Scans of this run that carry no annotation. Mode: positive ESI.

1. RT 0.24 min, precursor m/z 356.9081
90.9767 (100.0)
106.9508 (15.5)
159.0512 (5.8)
191.0401 (9.3)
191.0764 (37.7)
219.0832 (7.1)
220.0855 (18.5)
220.9344 (66.7)
288.9229 (21.2)

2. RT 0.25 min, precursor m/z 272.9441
90.9767 (100.0)
135.9773 (26.5)
156.0421 (20.0)
184.0120 (8.2)
204.9574 (7.3)
214.0064 (42.0)

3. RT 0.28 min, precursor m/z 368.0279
80.9481 (31.7)
104.1071 (8.1)
134.0322 (6.3)
140.0681 (38.6)
142.9477 (12.2)
156.0145 (52.0)
164.0299 (10.0)
169.9861 (100.0)
207.9903 (6.1)
225.9989 (6.2)
256.9799 (10.4)
350.0138 (66.2)
368.0268 (68.9)

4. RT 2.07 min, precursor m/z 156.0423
70.9581 (1.5)
72.9375 (21.4)
74.0968 (17.5)
90.9477 (12.0)
96.9681 (1.4)
108.9583 (2.1)
113.9638 (32.7)
115.9641 (2.0)
130.0629 (12.7)
131.9744 (19.2)
132.9581 (8.0)
142.9672 (1.4)
150.9692 (9.6)
156.0422 (100.0)

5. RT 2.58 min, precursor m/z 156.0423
72.9374 (45.1)
74.0966 (18.6)
90.9476 (17.9)
113.9638 (64.7)
130.0631 (13.0)
131.9742 (40.4)
132.9583 (10.0)
150.9686 (15.8)
156.0421 (100.0)

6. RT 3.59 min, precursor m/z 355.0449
54.0170 (5.4)
109.9683 (5.6)
120.9856 (5.9)
211.1115 (20.9)
213.1281 (8.9)
229.1223 (100.0)
230.1255 (31.2)
355.0449 (93.9)

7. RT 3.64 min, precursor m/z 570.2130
53.9617 (12.0)
84.8817 (18.5)
86.0968 (24.8)
198.9586 (29.8)
369.1750 (24.1)
516.1885 (100.0)
534.2037 (72.4)

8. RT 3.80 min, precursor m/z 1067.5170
82.0872 (5.0)
88.0316 (4.8)
99.0104 (5.3)
126.0213 (6.1)
148.0039 (7.0)
303.0712 (5.5)
335.2379 (7.5)
500.2159 (5.5)
516.2081 (69.8)
517.2118 (8.0)
534.2179 (100.0)
535.2200 (6.1)
552.2283 (72.1)
553.2382 (9.5)

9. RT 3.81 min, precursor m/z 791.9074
126.0220 (100.0)
145.1012 (4.8)
159.1171 (11.6)
161.1326 (4.8)
227.1436 (5.5)
319.2402 (4.4)
335.2380 (18.8)
337.2528 (10.4)
353.2467 (4.9)
355.2632 (8.7)
460.2519 (5.3)
462.2674 (18.9)
478.2675 (8.2)
480.2744 (11.0)

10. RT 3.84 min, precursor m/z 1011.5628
126.0220 (100.0)
159.1168 (7.3)
208.0635 (6.3)
317.2265 (7.6)
335.2369 (24.1)
336.2415 (6.4)
337.2512 (5.9)
353.2492 (9.6)
460.2523 (12.0)
462.2656 (6.6)
478.2627 (17.9)
480.2762 (6.8)
496.2722 (25.3)
497.2781 (6.2)

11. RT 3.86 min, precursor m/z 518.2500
126.0222 (13.9)
128.0176 (5.0)
148.0039 (100.0)
393.2400 (12.2)
518.2554 (20.4)

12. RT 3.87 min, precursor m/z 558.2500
106.0238 (3.3)
126.0218 (30.2)
166.0536 (5.5)
279.7131 (4.1)
305.7515 (3.6)
335.2386 (13.3)
353.2469 (5.8)
496.2705 (7.9)
558.2470 (100.0)

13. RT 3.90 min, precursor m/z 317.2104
55.0548 (31.2)
67.0545 (22.0)
83.0494 (34.1)
93.0698 (24.1)
101.0597 (84.5)
111.0440 (100.0)
117.0698 (26.3)
121.0648 (81.5)
129.0546 (63.9)
173.1329 (36.1)
181.0866 (53.3)
189.1639 (45.6)
215.1425 (34.2)
299.2003 (35.5)

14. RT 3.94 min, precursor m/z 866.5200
107.0859 (4.4)
126.0220 (100.0)
147.1162 (4.0)
157.1011 (6.3)
159.1170 (4.1)
173.1313 (4.6)
175.1122 (7.2)
211.1487 (4.2)
335.2365 (16.6)
353.2488 (17.4)
478.2638 (6.8)

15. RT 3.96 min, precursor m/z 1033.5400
126.0220 (100.0)
128.0178 (5.5)
148.0040 (72.9)
159.1174 (4.7)
208.0645 (4.6)
337.2521 (14.6)
338.2537 (5.4)
462.2644 (14.9)
463.2699 (14.0)
480.2780 (7.7)
481.2828 (15.4)
482.2770 (5.6)
518.2554 (18.7)
782.5464 (4.8)

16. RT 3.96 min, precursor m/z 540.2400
148.0039 (100.0)
149.0072 (12.8)
149.9992 (26.5)
503.2639 (12.6)
540.2336 (23.4)

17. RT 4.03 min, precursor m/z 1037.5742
148.0039 (100.0)
209.1329 (4.3)
337.2531 (8.7)
338.2561 (8.1)
395.2553 (21.4)
413.2670 (21.1)
464.2701 (8.7)
465.2686 (8.0)
484.2463 (22.2)
502.2589 (13.0)
520.2706 (19.3)
538.2804 (29.7)

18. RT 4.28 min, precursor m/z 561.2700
123.8350 (5.2)
150.1346 (4.8)
151.0481 (8.3)
151.1204 (5.8)
169.0585 (9.8)
180.0042 (5.6)
247.7190 (5.7)
320.1884 (5.2)
337.2519 (6.6)
462.2703 (8.3)
561.2653 (100.0)

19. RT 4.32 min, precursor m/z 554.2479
54.9236 (2.4)
196.9921 (2.5)
292.2202 (2.9)
349.7213 (2.8)
500.2179 (3.5)
518.2144 (11.3)
536.2344 (19.7)
554.2462 (100.0)

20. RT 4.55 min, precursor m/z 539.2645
148.0040 (17.3)
148.9881 (23.4)
337.2540 (6.4)
359.2363 (11.7)
377.2456 (20.7)
395.2557 (40.2)
413.2664 (100.0)
414.2709 (11.8)
485.2357 (8.2)
503.2437 (5.0)

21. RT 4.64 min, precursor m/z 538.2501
148.0040 (6.5)
150.0579 (2.3)
163.9776 (2.3)
361.2351 (1.5)
502.2301 (17.4)
503.2372 (2.5)
520.2422 (24.3)
520.3168 (1.2)
521.2433 (2.1)
538.2512 (100.0)

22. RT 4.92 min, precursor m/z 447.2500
176.9857 (1.4)
391.1578 (1.9)
393.2098 (10.2)
410.1835 (1.4)
411.2212 (33.8)
429.2321 (23.8)
430.2355 (1.5)
447.2437 (100.0)

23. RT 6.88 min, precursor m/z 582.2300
57.0256 (5.6)
155.0103 (6.3)
185.9463 (9.7)
228.9415 (11.4)
229.9362 (25.8)
241.9712 (21.0)
285.9624 (100.0)

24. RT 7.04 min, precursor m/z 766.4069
62.9821 (7.2)
88.9974 (22.1)
121.0891 (6.1)
121.8718 (4.7)
137.9727 (5.6)
162.9069 (6.6)
168.9033 (5.5)
237.9856 (5.5)
250.2496 (5.2)
299.1956 (100.0)
402.1434 (20.2)
705.8431 (6.9)
739.5245 (5.9)
766.3998 (22.0)

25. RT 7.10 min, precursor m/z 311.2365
57.0701 (7.8)
69.0702 (15.6)
81.0699 (10.7)
83.0855 (17.0)
87.9532 (7.4)
91.0540 (9.1)
95.0856 (8.9)
199.8255 (7.7)
280.8430 (9.0)
293.2263 (30.9)
311.2327 (100.0)

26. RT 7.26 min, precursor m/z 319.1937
56.9652 (8.1)
81.0693 (2.9)
95.0856 (4.9)
319.1943 (100.0)

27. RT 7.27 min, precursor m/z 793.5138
319.1942 (96.0)
320.1987 (6.4)
337.2049 (100.0)
338.2087 (6.9)
393.1839 (4.2)
393.2316 (52.7)
439.2357 (4.8)

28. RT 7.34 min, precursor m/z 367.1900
116.9722 (48.4)
116.9847 (33.7)
131.0001 (23.8)
145.0158 (22.5)
158.9952 (43.0)
173.0108 (61.3)
174.9904 (71.1)
177.0059 (59.4)
181.0521 (30.0)
189.0058 (100.0)
203.0214 (23.3)
303.1468 (95.2)
321.1566 (78.4)
339.1685 (26.1)

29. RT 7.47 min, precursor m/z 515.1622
57.0703 (9.8)
71.0857 (4.0)
112.0281 (100.0)
121.0342 (4.2)
149.0122 (7.6)
220.9061 (4.7)
223.0497 (15.9)
231.1432 (44.6)
276.9320 (7.7)
313.2053 (8.1)
350.2582 (40.9)
350.7601 (12.6)

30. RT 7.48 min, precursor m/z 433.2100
134.9586 (19.9)
150.9902 (21.8)
152.9695 (7.2)
166.9847 (50.6)
169.0000 (7.9)
174.9895 (9.3)
189.0055 (6.5)
194.9795 (100.0)
209.0836 (6.5)
233.0307 (6.7)
313.1633 (5.3)
313.2750 (8.5)
331.1768 (5.6)
387.2034 (7.3)

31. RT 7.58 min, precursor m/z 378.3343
57.0702 (2.7)
133.8992 (3.1)
166.9683 (3.6)
189.1637 (2.8)
248.8216 (3.2)
268.2336 (3.4)
317.9930 (3.1)
333.7580 (3.1)
378.3343 (100.0)

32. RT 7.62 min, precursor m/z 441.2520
321.2099 (52.7)
322.2131 (5.7)
339.2209 (100.0)
340.2251 (11.2)
357.2307 (5.3)
362.2380 (4.2)
395.2475 (11.2)

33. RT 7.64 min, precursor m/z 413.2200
131.0004 (29.8)
157.0157 (34.7)
166.9848 (35.5)
181.0524 (27.7)
189.0052 (29.1)
195.0678 (27.9)
203.0212 (28.8)
205.0006 (25.8)
231.0155 (42.1)
241.0378 (24.1)
245.0316 (100.0)
259.0477 (77.3)
273.0627 (31.9)
413.2200 (82.0)

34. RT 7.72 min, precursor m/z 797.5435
59.0496 (14.4)
117.0909 (4.4)
321.2106 (45.3)
322.2136 (6.5)
339.2213 (100.0)
357.2322 (5.0)
395.2472 (32.1)
441.2532 (16.6)

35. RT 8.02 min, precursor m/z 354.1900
91.0574 (34.7)
116.9719 (40.8)
116.9847 (28.8)
131.0004 (28.4)
145.0156 (32.6)
158.9949 (33.2)
170.9953 (25.2)
173.0108 (73.7)
174.9902 (100.0)
177.0059 (48.9)
185.0117 (33.1)
189.0058 (79.3)
203.0215 (29.3)
331.1783 (29.7)

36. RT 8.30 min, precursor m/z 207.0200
115.9642 (100.0)
116.9722 (5.3)
133.9747 (33.3)
156.9906 (4.1)
165.9910 (6.1)
184.0017 (10.7)

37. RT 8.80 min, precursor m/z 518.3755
249.0668 (14.4)
305.1307 (33.9)
361.1930 (100.0)
361.2363 (5.0)
362.1978 (4.1)
417.2558 (45.2)
473.3202 (25.6)

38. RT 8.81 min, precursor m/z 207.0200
115.9641 (100.0)
116.9723 (4.9)
133.9747 (37.5)
165.9908 (6.8)
184.0020 (11.9)

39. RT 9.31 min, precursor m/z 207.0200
115.9641 (100.0)
116.0529 (8.4)
116.9716 (6.0)
133.9747 (45.7)
165.9908 (7.4)
184.0011 (12.6)

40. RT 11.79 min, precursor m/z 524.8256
184.8893 (100.0)
252.8766 (89.8)
320.8640 (41.8)

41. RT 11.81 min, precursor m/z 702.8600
90.9768 (45.0)
112.8981 (4.0)
158.9643 (49.0)
184.0739 (6.6)
226.9517 (100.0)
362.9285 (4.7)

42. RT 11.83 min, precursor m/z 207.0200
115.9642 (100.0)
116.9723 (6.0)
133.9748 (35.6)
165.9911 (6.4)
184.0017 (10.3)

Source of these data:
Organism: Mus musculus
Instrument: Q Exactive
This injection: method: reverse phase C18, positive ESI, Q Exactive; extract: methanol-water (1:1); material: gallbladder
Title: ABX 3D Mouse Plates 1-16
Keywords: 3DMouse
